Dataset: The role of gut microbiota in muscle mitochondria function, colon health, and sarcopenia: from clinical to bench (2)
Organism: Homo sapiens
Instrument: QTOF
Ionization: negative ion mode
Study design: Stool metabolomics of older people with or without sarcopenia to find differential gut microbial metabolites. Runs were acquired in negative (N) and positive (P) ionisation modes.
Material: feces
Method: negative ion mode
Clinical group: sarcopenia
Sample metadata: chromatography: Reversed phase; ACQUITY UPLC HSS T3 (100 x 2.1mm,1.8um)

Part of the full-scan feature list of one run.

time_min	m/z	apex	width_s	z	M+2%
2.74	379.097	1.2e3	3	-	-
2.74	298.003	1.2e3	3	-	-
2.74	336.043	4.8e2	3	-	-
2.74	263.031	1.3e3	4	-	-
2.74	260.057	9.4e2	4	-	-
2.74	236.013	9.0e2	3	-	-
2.74	177.845	8.5e2	39	-	-
2.74	187.861	8.3e2	44	-	-
2.74	357.115	7.1e2	3	-	-
2.74	81.954	5.7e2	7	-	-
2.74	341.991	3.4e2	3	-	-
2.76	225.076	5.2e2	2	-	-
2.76	203.091	4.1e2	2	-	-
2.76	180.831	3.8e2	17	-	-
2.76	446.123	3.3e2	2	-	-
2.76	220.846	3.1e2	4	-	-
2.77	383.128	1.8e3	3	-	-
2.77	345.097	1.4e3	4	-	-
2.77	343.082	1.4e3	9	-	-
2.77	223.061	5.5e2	5	-	-
2.78	243.171	9.7e2	4	-	-
2.78	419.104	4.3e2	2	-	-
2.79	359.079	1.1e3	3	-	-
2.79	341.892	1.1e3	3	-	-
2.79	345.885	4.4e2	2	-	-
2.79	343.889	1.4e3	3	-	-
2.79	226.036	1.0e3	3	-	-
2.79	95.051	6.1e2	2	-	-
2.79	151.040	5.9e2	3	-	-
2.79	268.953	3.0e2	5	-	-
2.80	323.117	7.0e2	7	-	-
2.80	330.203	3.8e2	4	-	-
2.81	343.198	1.1e3	4	-	-
2.81	117.020	4.3e2	26	-	-
2.81	185.083	3.2e2	7	-	-
2.82	433.113	9.6e2	3	-	-
2.82	243.897	6.1e2	18	-	-
2.82	187.098	5.4e2	54	-	-
2.82	165.020	4.5e2	15	-	-
2.83	316.188	6.9e2	3	-	-
2.83	145.051	4.2e2	2	-	-
2.83	634.297	3.8e2	2	-	-
2.83	160.040	3.1e2	5	-	-
2.84	440.182	1.0e3	3	-	-
2.84	185.875	2.8e2	3	-	-
2.84	138.056	8.7e2	3	-	-
2.84	486.255	5.2e2	5	-	-
2.85	379.139	1.8e3	4	1	-
2.86	190.014	1.2e3	4	-	-
2.87	358.197	1.7e3	3	-	-
2.87	470.228	1.4e3	5	-	-
2.87	506.203	1.0e3	5	1	-
2.87	146.025	9.7e2	5	-	-
2.88	570.210	9.9e2	4	-	-
2.88	508.214	5.9e2	5	-	-
2.88	176.035	5.2e2	3	-	-
2.89	531.208	7.2e2	6	-	-
2.89	561.130	5.6e2	3	-	-
2.89	568.191	4.4e2	6	-	-
2.89	184.884	3.7e2	14	-	-
2.89	533.224	1.6e3	5	1	-
2.89	209.949	8.2e2	32	-	-
2.89	259.118	7.4e2	5	-	-
2.89	471.232	4.0e2	3	-	-
2.90	567.172	6.7e2	3	-	-
2.91	210.900	3.7e2	13	-	-
2.91	254.949	3.4e2	8	-	-
2.93	232.975	4.4e2	84	-	-
2.93	198.907	4.0e2	13	-	-
2.93	261.125	4.8e2	7	-	-
2.94	215.084	6.3e2	2	-	-
2.94	214.880	3.9e2	7	-	-
2.95	201.025	3.1e2	6	-	-
2.95	305.067	3.1e2	2	-	-
2.95	195.067	3.0e2	3	-	-
2.96	344.182	6.4e2	5	-	-
2.96	261.088	2.7e2	3	-	-
2.97	251.030	6.4e2	2	-	-
2.97	180.830	3.1e2	4	-	-
2.98	119.018	4.6e2	2	-	-
2.98	514.892	2.5e2	4	-	-
2.98	279.859	2.7e2	4	-	-
2.99	172.098	9.8e2	3	-	-
2.99	171.066	5.7e2	3	-	-
2.99	166.865	3.2e2	8	-	-
3.00	243.172	1.3e3	3	-	-
3.00	167.071	8.8e2	3	-	-
3.00	172.991	6.8e2	5	-	-
3.00	399.188	6.3e2	3	-	-
3.00	291.936	4.3e2	2	-	-
3.01	220.846	3.8e2	10	-	-
3.02	93.035	9.8e2	6	-	-
3.02	796.381	4.7e2	2	-	-
3.03	160.041	1.6e3	3	-	-
3.03	268.059	1.2e3	3	-	-
3.03	137.025	9.8e2	4	-	-
3.03	303.031	8.5e2	3	-	-
3.03	347.917	7.7e2	3	-	-
3.03	241.041	7.4e2	3	-	-
3.03	395.134	6.8e2	6	-	-
3.03	82.071	5.9e2	2	-	-
3.03	204.031	5.7e2	2	-	-
3.03	344.045	4.3e2	2	-	-
3.03	341.071	4.3e2	2	-	-
3.03	327.955	4.1e2	2	-	-
3.04	345.098	1.4e3	5	-	-
3.04	410.108	6.1e2	3	-	-
3.04	408.093	5.4e2	6	-	-
3.04	345.886	4.7e2	3	-	-
3.05	344.182	1.7e3	3	-	-
3.05	226.036	1.1e3	3	-	-
3.05	486.255	5.7e2	3	-	-
3.05	350.126	3.7e2	2	-	-
3.05	983.993	3.4e2	3	-	-
3.06	341.890	1.6e3	3	-	-
3.06	343.888	1.5e3	3	-	-
3.06	179.035	9.6e2	5	-	-
3.06	307.086	3.3e2	4	-	-
3.06	215.092	2.8e2	4	-	-
3.07	363.119	1.8e3	2	-	-
3.07	137.061	1.5e3	4	-	-
3.07	339.876	6.9e2	3	-	-
3.08	229.098	1.6e3	3	-	-
3.08	243.124	4.3e2	9	-	-
3.09	981.016	3.5e2	32	-	-
3.10	323.117	7.1e2	6	-	-
3.10	305.106	5.6e2	3	-	-
3.10	376.153	3.5e2	4	-	-
3.11	233.043	7.4e2	3	-	-
3.11	427.952	7.2e2	2	-	-
3.11	105.035	5.6e2	2	-	-
3.11	293.915	5.2e2	3	-	-
3.11	371.893	5.1e2	3	-	-
3.11	309.108	4.7e2	2	-	-
3.11	196.025	3.8e2	2	-	-
3.12	121.029	1.6e3	6	-	-
3.12	315.875	1.4e3	3	-	-
3.12	106.043	8.6e2	3	-	-
3.12	208.999	7.0e2	3	-	-
3.12	270.989	6.7e2	3	-	-
3.12	309.034	6.1e2	3	-	-
3.12	325.069	6.0e2	2	-	-
3.12	108.022	5.0e2	2	-	-
3.12	429.949	4.7e2	2	-	-
3.12	295.911	3.8e2	2	-	-
3.13	397.187	1.2e3	3	-	-
3.13	236.018	6.5e2	3	-	-
3.13	358.064	3.1e2	3	-	-
3.13	271.097	6.5e2	5	-	-
3.13	270.085	5.3e2	3	-	-
3.13	159.045	5.0e2	5	-	-
3.13	231.075	3.9e2	2	-	-
3.13	335.925	3.6e2	2	-	-
3.14	453.012	4.6e2	4	-	-
3.16	269.912	3.4e2	4	-	-
3.17	375.130	6.0e2	2	-	-
3.17	255.088	5.7e2	2	-	-
3.17	411.107	5.3e2	2	-	-
3.17	438.126	4.9e2	2	-	-
3.17	165.020	4.4e2	17	-	-
3.17	357.214	3.8e2	2	-	-
3.18	91.056	7.0e2	4	-	-
3.18	227.129	5.5e2	3	-	-
3.18	203.886	3.0e2	4	-	-
3.18	145.862	2.8e2	5	-	-
3.18	197.903	3.8e2	5	-	-
3.18	285.077	3.5e2	6	-	-
3.18	119.947	3.4e2	9	-	-
3.18	189.858	3.1e2	10	-	-
3.19	329.066	3.5e2	8	-	-
3.20	278.107	8.9e2	2	-	-
3.20	165.913	5.4e2	5	-	-
3.20	596.303	4.7e2	2	-	-
3.20	195.768	3.9e2	4	-	-
3.20	245.895	2.8e2	5	-	-
3.22	345.097	1.2e3	4	-	-
3.22	347.113	1.1e3	4	-	-
3.22	331.119	5.6e2	2	-	-
3.22	552.200	3.7e2	5	-	-
3.22	149.060	3.6e2	2	-	-
3.22	394.112	3.4e2	3	-	-
3.22	367.094	3.3e2	2	-	-
3.23	165.056	4.1e2	5	-	-
3.23	459.058	3.0e2	2	-	-
3.23	236.056	6.0e2	3	-	-
3.23	483.936	5.0e2	3	-	-
3.23	457.044	4.0e2	7	-	-
3.23	331.082	3.7e2	8	-	-
3.24	317.101	5.5e2	4	-	-
3.24	455.028	5.0e2	8	-	-
3.24	289.071	4.7e2	3	-	-
3.24	481.924	4.5e2	4	-	-
3.24	506.023	4.1e2	2	-	-
3.24	428.076	3.9e2	2	-	-
3.24	485.939	3.7e2	2	-	-
3.24	97.961	2.7e2	6	-	-
3.25	571.346	1.3e3	2	-	-
3.25	450.006	1.3e3	3	-	-
3.25	231.069	1.3e3	3	-	-
3.25	405.119	7.0e2	2	-	-
